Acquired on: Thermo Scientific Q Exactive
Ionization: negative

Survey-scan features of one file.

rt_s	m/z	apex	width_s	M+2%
905	386.786	1.8e6	3	-
905	575.996	1.1e6	13	-
905	140.963	1.3e7	4	-
905	656.996	8.0e6	44	-
905	553.011	1.1e6	10	-
905	591.024	1.5e6	47	-
905	615.994	1.3e6	44	-
906	140.965	4.5e6	2	-
906	320.997	3.1e6	9	11
906	305.193	2.1e6	5	-
906	223.125	1.7e6	3	-
906	697.997	1.4e6	10	-
906	387.269	1.3e6	4	-
906	304.848	1.3e6	2	-
906	222.910	1.1e6	2	-
906	427.018	7.7e6	61	-
906	574.993	6.4e6	59	-
906	509.021	4.6e6	61	-
906	346.019	1.4e6	64	-
906	304.857	1.3e6	6	-
906	222.916	1.2e6	6	-
906	492.990	4.1e6	63	-
907	223.128	1.4e6	5	-
909	116.972	1.5e6	7	-
910	156.990	3.9e6	61	-
910	105.038	1.1e6	5	-
910	328.984	2.1e6	14	-
910	94.980	1.1e6	4	-
912	99.006	5.9e6	34	-
912	246.981	2.5e6	20	-
912	75.008	1.1e6	13	-
912	119.017	1.9e7	8	4
912	179.038	1.5e7	7	3
912	105.038	1.1e6	82	-
912	221.030	3.1e6	5	-
912	143.991	3.6e6	11	-
913	154.062	3.6e6	6	-
914	141.071	6.9e6	8	-
914	140.962	4.4e6	4	-
915	263.097	1.3e6	6	-
915	140.964	3.8e6	2	-
917	141.071	3.4e6	2	-
919	141.070	3.8e6	5	-
920	154.062	1.9e6	45	-
920	140.963	3.7e6	5	-
921	146.965	7.4e6	8	-
923	126.905	4.5e6	25	-
924	116.928	3.5e6	10	-
925	140.963	2.8e6	6	-
930	141.071	2.7e6	11	-
931	140.963	2.1e6	4	-
934	140.964	1.7e6	4	-
937	141.071	1.6e6	3	-
944	263.097	1.2e6	16	-
945	140.963	1.2e6	4	-
952	141.070	1.1e6	8	-
971	133.014	6.8e6	65	1
976	216.928	1.1e6	55	-
977	201.025	1.8e6	140	-
980	192.023	2.5e6	63	-
982	96.969	3.7e7	110	-
982	191.019	3.5e7	63	-
982	78.959	1.2e7	111	-
982	111.009	2.7e6	64	-
982	194.946	2.6e6	44	-
986	75.008	1.9e6	165	-
989	176.936	1.1e6	45	-
1007	131.082	3.5e6	52	-
1034	173.104	1.8e6	32	-
1039	145.098	1.5e7	32	-
1058	94.980	2.5e6	161	-
1062	155.001	4.7e6	169	-
1067	121.029	1.9e6	172	-
1075	174.947	1.3e6	111	-
